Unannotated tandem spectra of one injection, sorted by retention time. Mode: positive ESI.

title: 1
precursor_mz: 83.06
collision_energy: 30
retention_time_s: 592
peak_mz: [53.0295, 54.7726, 57.9580, 68.4490, 83.0610]
RelativeIntensity: [0.25, 0.24, 0.26, 0.29, 1.00]

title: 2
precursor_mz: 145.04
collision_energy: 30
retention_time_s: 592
peak_mz: [62.9300, 72.0816, 81.0151, 84.9605, 90.0203, 97.0083, 118.0655, 121.9665, 122.0196]
RelativeIntensity: [0.07, 0.08, 0.05, 0.04, 0.09, 0.08, 0.03, 0.39, 1.00]

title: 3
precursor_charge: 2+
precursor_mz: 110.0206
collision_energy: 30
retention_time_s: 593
peak_mz: [76.5159, 77.9990, 85.5210, 87.0046, 87.5063, 96.0099, 97.0099, 98.5126, 113.9640, 131.9744]
RelativeIntensity: [0.05, 0.04, 0.04, 1.00, 0.04, 0.26, 0.05, 0.06, 0.22, 0.14]

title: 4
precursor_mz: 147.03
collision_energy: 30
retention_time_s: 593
peak_mz: [64.9280, 72.0815, 97.0082, 112.1122, 122.0196, 123.9645, 124.0150, 142.0256, 147.0308]
RelativeIntensity: [0.03, 0.15, 0.04, 0.04, 0.05, 0.25, 1.00, 0.33, 0.09]

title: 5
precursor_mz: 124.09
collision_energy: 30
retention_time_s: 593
peak_mz: [56.9657, 58.9616, 60.9584, 68.0123, 70.0131, 72.0095, 77.0178, 79.0184, 80.0165, 81.0149, 88.0238, 89.0216, 90.0201, 91.0283, 97.0289, 99.0255, 100.0330, 124.0870]
RelativeIntensity: [0.73, 0.08, 0.35, 0.06, 0.07, 0.05, 0.06, 0.73, 0.14, 0.63, 1.00, 0.19, 0.85, 0.04, 0.11, 0.10, 0.06, 0.51]

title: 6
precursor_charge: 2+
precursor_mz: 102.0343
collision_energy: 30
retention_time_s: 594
peak_mz: [56.9659, 58.5056, 59.0615, 60.0454, 61.0408, 61.0487, 67.5108, 76.5161, 79.0188, 85.5216, 88.0241, 97.0293]
RelativeIntensity: [1.00, 0.07, 0.28, 0.90, 0.08, 0.04, 0.31, 0.38, 0.23, 0.04, 0.41, 0.11]

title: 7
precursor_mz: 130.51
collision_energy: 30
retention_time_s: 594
peak_mz: [56.9659, 60.0454, 77.9996, 87.0050, 88.0053, 88.0241, 96.0103, 97.0103, 97.0293, 106.0155, 113.9644]
RelativeIntensity: [0.04, 0.03, 0.04, 1.00, 0.15, 0.22, 0.21, 0.27, 0.13, 0.03, 0.11]

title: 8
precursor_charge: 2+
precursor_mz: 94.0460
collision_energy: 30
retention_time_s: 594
peak_mz: [50.5167, 59.5221, 68.5273, 71.0299, 71.5306, 72.0288, 80.0352, 80.5358, 81.0338, 82.5380, 91.5433, 100.0250, 118.0353]
RelativeIntensity: [0.04, 0.12, 0.12, 1.00, 0.16, 0.09, 0.61, 0.11, 0.07, 0.09, 0.03, 0.04, 0.04]

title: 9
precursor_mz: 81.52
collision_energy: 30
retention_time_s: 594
peak_mz: [50.5043, 54.0349, 65.9606]
RelativeIntensity: [0.97, 1.00, 0.95]

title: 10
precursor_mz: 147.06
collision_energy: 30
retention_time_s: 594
peak_mz: [64.9282, 72.0817, 97.0084, 112.1131, 122.0198, 123.9649, 124.0154, 142.0260]
RelativeIntensity: [0.04, 0.14, 0.05, 0.03, 0.06, 0.25, 1.00, 0.33]

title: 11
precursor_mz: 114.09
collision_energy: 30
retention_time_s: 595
peak_mz: [71.0299, 80.0352, 114.0920]
RelativeIntensity: [1.00, 0.45, 0.18]

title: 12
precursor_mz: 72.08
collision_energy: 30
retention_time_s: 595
peak_mz: [55.0552, 56.0505, 57.0582, 72.0816]
RelativeIntensity: [0.68, 0.03, 0.22, 1.00]

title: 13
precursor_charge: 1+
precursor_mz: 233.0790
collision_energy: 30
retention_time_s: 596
peak_mz: [57.4564, 65.8796, 82.2990, 165.7003, 198.6924, 233.0791]
RelativeIntensity: [0.10, 0.08, 0.09, 0.09, 0.11, 1.00]

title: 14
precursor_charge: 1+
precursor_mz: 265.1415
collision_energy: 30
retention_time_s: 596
peak_mz: [56.4028, 97.6388, 98.3637, 101.8323, 104.7286, 124.7568, 149.0574, 190.9637, 265.1411]
RelativeIntensity: [0.12, 0.12, 0.11, 0.12, 0.11, 0.11, 1.00, 0.14, 0.24]

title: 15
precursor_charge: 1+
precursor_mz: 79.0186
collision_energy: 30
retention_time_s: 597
peak_mz: [51.2901, 52.0191, 56.7037, 60.0453, 68.5167]
RelativeIntensity: [0.08, 0.14, 0.08, 1.00, 0.08]

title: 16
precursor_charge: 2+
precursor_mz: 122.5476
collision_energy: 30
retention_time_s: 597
peak_mz: [56.9658, 58.5054, 67.5107, 70.0134, 76.5160, 79.0187, 88.0241, 88.5258, 90.5266, 97.0293, 99.5317]
RelativeIntensity: [0.33, 0.05, 0.14, 0.05, 0.14, 0.61, 1.00, 0.05, 0.04, 0.12, 0.05]

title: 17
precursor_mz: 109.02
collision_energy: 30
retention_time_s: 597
peak_mz: [77.9992, 86.0071, 87.0049, 96.0102]
RelativeIntensity: [0.04, 0.07, 1.00, 0.29]

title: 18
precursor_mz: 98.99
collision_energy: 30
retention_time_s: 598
peak_mz: [55.0552, 56.9658, 57.0456, 58.0298, 83.0134]
RelativeIntensity: [0.03, 0.06, 1.00, 0.04, 0.05]

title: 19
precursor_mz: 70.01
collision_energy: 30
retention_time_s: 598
peak_mz: [51.2680, 65.0218]
RelativeIntensity: [1.00, 0.88]

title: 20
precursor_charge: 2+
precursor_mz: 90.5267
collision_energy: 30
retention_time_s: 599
peak_mz: [56.9657, 60.9380, 73.4943, 76.0488, 76.5161, 88.8664, 119.5727, 127.3352, 156.9772, 177.1946, 178.0996]
RelativeIntensity: [0.92, 0.65, 0.69, 0.61, 1.00, 0.60, 0.84, 0.63, 0.71, 0.61, 0.65]

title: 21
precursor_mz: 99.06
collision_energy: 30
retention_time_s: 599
peak_mz: [55.0551, 56.9659, 57.0457, 58.0297]
RelativeIntensity: [0.04, 0.06, 1.00, 0.04]

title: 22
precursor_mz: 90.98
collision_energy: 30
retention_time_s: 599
peak_mz: [56.9657]
RelativeIntensity: [1.00]

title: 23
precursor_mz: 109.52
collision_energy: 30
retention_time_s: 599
peak_mz: [77.9995, 86.0072, 87.0049, 96.0102]
RelativeIntensity: [0.04, 0.04, 1.00, 0.26]

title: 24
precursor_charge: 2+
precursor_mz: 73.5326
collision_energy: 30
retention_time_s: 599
peak_mz: [50.4036, 55.0547, 56.0503, 56.0584, 57.0342, 57.0707, 58.0616, 62.5280, 68.4304, 75.0448, 77.8461, 87.7605, 98.0374, 120.9323]
RelativeIntensity: [0.04, 0.04, 1.00, 0.32, 0.51, 0.18, 0.06, 0.04, 0.04, 0.05, 0.05, 0.04, 0.05, 0.05]

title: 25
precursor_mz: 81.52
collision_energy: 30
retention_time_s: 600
peak_mz: [54.0346, 56.9656, 69.9770]
RelativeIntensity: [1.00, 0.81, 0.74]

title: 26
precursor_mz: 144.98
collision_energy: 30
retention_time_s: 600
peak_mz: [62.9298, 72.0814, 81.0148, 84.9603, 90.0200, 97.0079, 121.9662, 122.0192]
RelativeIntensity: [0.07, 0.04, 0.06, 0.04, 0.08, 0.08, 0.41, 1.00]

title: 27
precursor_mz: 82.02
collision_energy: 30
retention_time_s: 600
peak_mz: [56.9656, 59.0498, 60.0451, 73.0653, 74.0609, 74.0970]
RelativeIntensity: [0.42, 0.40, 0.39, 0.35, 0.27, 1.00]

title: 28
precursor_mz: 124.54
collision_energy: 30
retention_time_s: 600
peak_mz: [56.9655, 58.9615, 60.9584, 72.0094, 79.0184, 80.0165, 81.0149, 83.0608, 84.0451, 88.0239, 89.0216, 90.0201, 99.0254]
RelativeIntensity: [0.05, 0.05, 0.40, 0.05, 0.03, 0.09, 0.66, 0.04, 0.04, 0.05, 0.11, 1.00, 0.14]

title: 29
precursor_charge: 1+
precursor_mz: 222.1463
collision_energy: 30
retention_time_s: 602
peak_mz: [50.9761, 90.9772, 111.9615, 111.9688, 119.0162, 139.9638, 153.9799, 157.9734, 158.9721, 176.9807, 194.9911, 199.9968, 222.1463]
RelativeIntensity: [0.07, 0.11, 0.08, 0.12, 0.11, 0.09, 0.12, 0.18, 0.14, 0.46, 0.42, 0.91, 1.00]

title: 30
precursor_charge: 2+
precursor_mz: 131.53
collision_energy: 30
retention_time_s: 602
peak_mz: [56.9657, 60.0452, 76.5158, 85.5210, 87.0047, 88.0047, 88.0238, 89.0024, 96.0099, 97.0100, 97.0290, 98.0077, 98.5125, 99.5126, 100.5105, 106.0152, 108.5177, 113.9640]
RelativeIntensity: [0.14, 0.11, 0.49, 0.40, 1.00, 0.48, 0.70, 0.14, 0.21, 0.77, 0.42, 0.24, 0.17, 0.28, 0.10, 0.10, 0.10, 0.12]

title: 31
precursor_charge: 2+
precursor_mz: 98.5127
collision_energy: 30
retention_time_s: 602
peak_mz: [56.9657, 57.0456, 116.9950]
RelativeIntensity: [0.12, 1.00, 0.07]

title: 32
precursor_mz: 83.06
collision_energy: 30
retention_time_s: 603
peak_mz: [55.1226, 58.1320, 59.8789, 67.1267, 74.6383, 83.0610]
RelativeIntensity: [0.54, 0.43, 0.48, 0.49, 0.53, 1.00]

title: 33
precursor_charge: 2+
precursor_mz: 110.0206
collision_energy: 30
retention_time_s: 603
peak_mz: [76.5161, 85.5211, 86.5063, 87.0047, 87.5061, 96.0100, 97.0101, 98.5127, 113.9642, 131.9744]
RelativeIntensity: [0.05, 0.06, 0.03, 1.00, 0.05, 0.30, 0.04, 0.07, 0.24, 0.15]

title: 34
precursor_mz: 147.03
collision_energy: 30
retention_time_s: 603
peak_mz: [64.9281, 72.0815, 97.0083, 112.1126, 122.0194, 123.9646, 124.0151, 142.0258, 147.0311]
RelativeIntensity: [0.04, 0.16, 0.04, 0.04, 0.06, 0.26, 1.00, 0.33, 0.10]

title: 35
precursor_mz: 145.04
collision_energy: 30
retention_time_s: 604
peak_mz: [62.9299, 72.0815, 81.0151, 84.9603, 90.0203, 97.0082, 121.9665, 122.0195]
RelativeIntensity: [0.08, 0.09, 0.06, 0.03, 0.08, 0.08, 0.43, 1.00]

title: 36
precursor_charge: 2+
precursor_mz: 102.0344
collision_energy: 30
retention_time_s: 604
peak_mz: [56.9657, 58.5055, 59.0614, 60.0453, 61.0405, 61.0487, 67.5108, 76.5160, 79.0187, 85.5211, 88.0241, 97.0292]
RelativeIntensity: [1.00, 0.11, 0.29, 0.99, 0.10, 0.05, 0.40, 0.46, 0.31, 0.07, 0.54, 0.08]

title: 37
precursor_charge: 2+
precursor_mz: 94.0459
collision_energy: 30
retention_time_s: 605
peak_mz: [59.5220, 68.5271, 71.0297, 71.5304, 72.0286, 80.0349, 80.5354, 81.0336, 82.5377, 89.0402, 91.5427, 100.0249, 118.0348]
RelativeIntensity: [0.12, 0.13, 1.00, 0.13, 0.09, 0.65, 0.09, 0.08, 0.10, 0.04, 0.03, 0.04, 0.03]

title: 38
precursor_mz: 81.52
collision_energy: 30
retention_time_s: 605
peak_mz: [55.0864, 59.3834, 66.0369, 67.8394]
RelativeIntensity: [0.90, 0.94, 0.89, 1.00]

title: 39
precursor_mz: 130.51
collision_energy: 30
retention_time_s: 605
peak_mz: [56.9655, 60.0452, 77.9993, 86.0068, 87.0046, 88.0047, 88.0237, 96.0099, 97.0099, 97.0289, 113.9640]
RelativeIntensity: [0.04, 0.04, 0.04, 0.03, 1.00, 0.16, 0.23, 0.19, 0.24, 0.13, 0.11]

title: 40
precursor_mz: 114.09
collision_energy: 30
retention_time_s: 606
peak_mz: [71.0299, 80.0351, 96.0816, 114.0920]
RelativeIntensity: [1.00, 0.46, 0.03, 0.19]

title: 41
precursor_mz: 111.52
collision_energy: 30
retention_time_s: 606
peak_mz: [56.9657, 71.0688, 87.0049, 88.0048, 88.0241, 89.0028, 97.0102, 98.0081]
RelativeIntensity: [0.85, 0.20, 0.37, 0.29, 0.90, 0.23, 1.00, 0.33]

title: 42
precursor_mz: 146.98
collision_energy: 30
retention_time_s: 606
peak_mz: [64.9281, 72.0817, 97.0085, 112.1126, 122.0197, 123.9649, 124.0153, 142.0260]
RelativeIntensity: [0.04, 0.16, 0.05, 0.04, 0.08, 0.26, 1.00, 0.34]

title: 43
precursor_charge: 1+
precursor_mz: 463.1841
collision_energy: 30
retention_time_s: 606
peak_mz: [206.8958, 270.1377, 460.0377, 463.1818]
RelativeIntensity: [0.09, 0.07, 0.07, 1.00]

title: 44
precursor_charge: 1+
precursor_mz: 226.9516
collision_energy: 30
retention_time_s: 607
peak_mz: [84.9605, 90.9774, 92.1023, 102.9707, 117.9804, 119.9754, 120.9816, 128.9509, 134.0131, 143.9975, 146.9617, 161.9696, 162.0077, 163.0022, 163.9407, 176.2052, 180.0187, 181.9513]
RelativeIntensity: [0.50, 1.00, 0.12, 0.14, 0.25, 0.06, 0.03, 0.05, 0.04, 0.15, 0.04, 0.12, 0.44, 0.05, 0.20, 0.03, 0.13, 0.36]

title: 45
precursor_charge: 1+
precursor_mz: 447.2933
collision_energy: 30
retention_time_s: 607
peak_mz: [91.9277, 187.9227, 413.3368, 447.2943]
RelativeIntensity: [0.04, 0.05, 0.06, 1.00]

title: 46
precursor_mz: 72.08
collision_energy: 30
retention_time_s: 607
peak_mz: [55.0551, 56.0504, 57.0582, 72.0816]
RelativeIntensity: [0.68, 0.03, 0.24, 1.00]

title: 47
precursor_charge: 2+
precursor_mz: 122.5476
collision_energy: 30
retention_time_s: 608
peak_mz: [56.9658, 58.5055, 67.5107, 70.0133, 76.5160, 79.0186, 88.0240, 88.5258, 90.5265, 97.0292, 99.5316]
RelativeIntensity: [0.33, 0.05, 0.14, 0.06, 0.13, 0.62, 1.00, 0.04, 0.04, 0.11, 0.06]

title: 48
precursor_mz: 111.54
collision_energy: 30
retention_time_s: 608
peak_mz: [56.9658, 74.9763, 87.0047, 88.0241, 97.0101]
RelativeIntensity: [0.59, 0.24, 0.43, 0.32, 1.00]

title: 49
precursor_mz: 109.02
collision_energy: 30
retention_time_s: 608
peak_mz: [77.9995, 86.0071, 87.0049, 96.0102]
RelativeIntensity: [0.03, 0.07, 1.00, 0.29]

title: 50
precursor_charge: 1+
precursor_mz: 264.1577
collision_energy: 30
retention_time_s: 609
peak_mz: [52.6713, 55.0014, 62.2579, 71.2676, 78.4422, 102.4092, 131.9231, 172.6944, 198.6115, 209.7250, 264.1571]
RelativeIntensity: [0.04, 0.03, 0.04, 0.04, 0.04, 0.04, 0.04, 0.04, 0.04, 0.04, 1.00]

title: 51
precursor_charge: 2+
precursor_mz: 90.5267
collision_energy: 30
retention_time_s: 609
peak_mz: [56.9660, 59.1177, 76.3604, 76.5163, 96.7313, 109.9708, 123.9871]
RelativeIntensity: [1.00, 0.42, 0.51, 0.74, 0.57, 0.45, 0.48]

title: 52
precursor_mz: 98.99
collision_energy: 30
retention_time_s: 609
peak_mz: [56.9657, 57.0458, 58.0296]
RelativeIntensity: [0.04, 1.00, 0.03]

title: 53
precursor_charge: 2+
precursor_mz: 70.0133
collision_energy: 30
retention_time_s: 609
peak_mz: [56.0189, 101.4488, 107.4213]
RelativeIntensity: [1.00, 0.86, 0.91]

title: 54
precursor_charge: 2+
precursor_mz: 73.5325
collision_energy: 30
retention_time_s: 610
peak_mz: [51.2313, 56.0505, 56.0584, 57.0344, 57.0709, 62.3646, 65.1936, 75.0450]
RelativeIntensity: [0.04, 1.00, 0.24, 0.49, 0.09, 0.05, 0.04, 0.06]

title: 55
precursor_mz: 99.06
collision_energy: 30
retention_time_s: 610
peak_mz: [56.9654, 57.0457, 92.1038]
RelativeIntensity: [0.04, 1.00, 0.03]

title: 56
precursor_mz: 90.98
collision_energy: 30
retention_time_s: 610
peak_mz: [52.4153, 52.9766, 56.6151, 56.9658, 69.3809, 81.2255]
RelativeIntensity: [0.49, 0.49, 0.51, 1.00, 0.47, 0.56]

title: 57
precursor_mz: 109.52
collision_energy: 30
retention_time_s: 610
peak_mz: [77.9992, 86.0070, 87.0048, 96.0101]
RelativeIntensity: [0.03, 0.04, 1.00, 0.27]

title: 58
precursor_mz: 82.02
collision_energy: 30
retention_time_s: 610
peak_mz: [56.9654, 59.0499, 73.0654, 74.0972]
RelativeIntensity: [0.23, 0.40, 0.59, 1.00]

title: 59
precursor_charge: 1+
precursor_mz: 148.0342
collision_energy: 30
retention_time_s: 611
peak_mz: [64.9280, 84.0449, 97.0081, 122.0193, 123.9645, 124.0149, 125.0189, 142.0255]
RelativeIntensity: [0.04, 0.04, 0.07, 0.04, 0.24, 1.00, 0.04, 0.33]

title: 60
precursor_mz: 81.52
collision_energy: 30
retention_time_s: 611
peak_mz: [54.0346, 56.9655, 58.9952]
RelativeIntensity: [0.85, 1.00, 0.66]

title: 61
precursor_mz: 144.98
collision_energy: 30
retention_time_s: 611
peak_mz: [62.9299, 72.0815, 81.0149, 84.9603, 90.0202, 97.0081, 121.9664, 122.0194, 144.9821]
RelativeIntensity: [0.07, 0.03, 0.06, 0.03, 0.09, 0.08, 0.45, 1.00, 0.03]

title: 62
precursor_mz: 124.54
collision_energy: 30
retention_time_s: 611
peak_mz: [56.9656, 58.9617, 60.9585, 72.0096, 80.0166, 81.0151, 83.0607, 84.0452, 88.0238, 89.0218, 90.0203, 99.0253]
RelativeIntensity: [0.04, 0.05, 0.40, 0.06, 0.09, 0.62, 0.04, 0.04, 0.05, 0.11, 1.00, 0.11]

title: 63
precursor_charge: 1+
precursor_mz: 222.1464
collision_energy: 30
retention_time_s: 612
peak_mz: [87.0448, 90.9770, 119.0168, 129.9791, 154.9887, 157.9736, 157.9929, 158.9722, 176.9808, 194.9910, 199.9972, 222.1463]
RelativeIntensity: [0.05, 0.05, 0.06, 0.07, 0.07, 0.11, 0.06, 0.11, 0.25, 0.18, 0.52, 1.00]

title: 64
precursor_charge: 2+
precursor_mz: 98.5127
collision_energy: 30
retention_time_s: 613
peak_mz: [56.9659, 57.0457, 58.0298, 116.9954]
RelativeIntensity: [0.12, 1.00, 0.06, 0.09]

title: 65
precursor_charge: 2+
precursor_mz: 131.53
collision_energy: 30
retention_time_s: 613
peak_mz: [56.9658, 60.0454, 76.5161, 85.5212, 87.0049, 87.5063, 88.0052, 88.0240, 89.0027, 96.0102, 97.0102, 97.0292, 98.0079, 98.5128, 99.5128, 108.5182, 113.9643, 133.9751]
RelativeIntensity: [0.14, 0.10, 0.51, 0.39, 1.00, 0.09, 0.49, 0.70, 0.14, 0.20, 0.69, 0.38, 0.26, 0.18, 0.32, 0.13, 0.11, 0.09]

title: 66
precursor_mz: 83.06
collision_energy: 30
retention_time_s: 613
peak_mz: [55.1186, 83.0610]
RelativeIntensity: [0.54, 1.00]

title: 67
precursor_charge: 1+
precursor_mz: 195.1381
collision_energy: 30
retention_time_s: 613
peak_mz: [57.0708, 69.0708, 79.0550, 81.0706, 83.0498, 93.0705, 97.0654, 107.0497, 107.0857, 113.9642, 125.0599, 131.9746, 133.1013, 135.1171, 139.0757, 149.1329, 149.9613, 155.9749]
RelativeIntensity: [0.21, 0.09, 0.65, 0.09, 0.15, 0.62, 0.08, 0.10, 0.20, 0.35, 0.31, 0.41, 0.10, 1.00, 0.14, 0.10, 0.11, 0.08]

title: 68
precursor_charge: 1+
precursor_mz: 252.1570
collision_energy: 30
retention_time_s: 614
peak_mz: [80.9487, 106.9674, 205.9293, 236.0160, 241.2986, 252.1547]
RelativeIntensity: [1.00, 0.68, 0.85, 0.76, 0.71, 0.67]

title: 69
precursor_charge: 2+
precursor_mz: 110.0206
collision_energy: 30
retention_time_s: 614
peak_mz: [72.9377, 76.5159, 85.5211, 87.0047, 87.5060, 96.0099, 97.0101, 98.5127, 113.9641, 131.9745]
RelativeIntensity: [0.03, 0.04, 0.05, 1.00, 0.05, 0.28, 0.03, 0.05, 0.25, 0.16]

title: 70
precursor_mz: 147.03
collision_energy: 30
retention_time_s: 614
peak_mz: [64.9280, 72.0815, 97.0082, 122.0192, 123.9646, 124.0150, 142.0256, 147.0309]
RelativeIntensity: [0.04, 0.15, 0.05, 0.05, 0.26, 1.00, 0.31, 0.09]

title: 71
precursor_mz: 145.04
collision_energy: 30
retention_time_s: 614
peak_mz: [62.9298, 72.0815, 81.0150, 84.9604, 90.0202, 97.0082, 121.9664, 122.0194]
RelativeIntensity: [0.08, 0.08, 0.06, 0.03, 0.11, 0.06, 0.46, 1.00]

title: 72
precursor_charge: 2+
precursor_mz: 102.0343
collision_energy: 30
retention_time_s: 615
peak_mz: [56.9657, 58.5054, 59.0613, 60.0453, 61.0407, 61.0486, 67.5107, 76.5161, 79.0187, 85.5214, 88.0240]
RelativeIntensity: [0.81, 0.07, 0.26, 1.00, 0.10, 0.03, 0.27, 0.33, 0.37, 0.04, 0.47]

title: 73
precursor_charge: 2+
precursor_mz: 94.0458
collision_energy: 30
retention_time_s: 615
peak_mz: [59.5220, 62.0246, 68.5272, 71.0299, 71.5304, 72.0288, 80.0351, 80.5357, 81.0337, 82.5378, 89.0403, 91.5430, 100.0250, 118.0354]
RelativeIntensity: [0.15, 0.03, 0.13, 1.00, 0.16, 0.11, 0.71, 0.11, 0.06, 0.11, 0.04, 0.03, 0.04, 0.03]

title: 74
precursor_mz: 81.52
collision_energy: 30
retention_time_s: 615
peak_mz: [52.7738, 67.6464]
RelativeIntensity: [1.00, 0.92]

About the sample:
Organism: Zea mays
MS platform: Thermo Q Exactive Orbitrap
Sample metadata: treatment: control temperature (normal day / normal night); method: positive mode; material: Maize kernel; time: 16 days after pollination; chromatography: Reversed phase; ACE Excel 2 C18-PFP (100 x 2.1mm, 2um)
Title: 2014 Biotron Experiment Metabolites
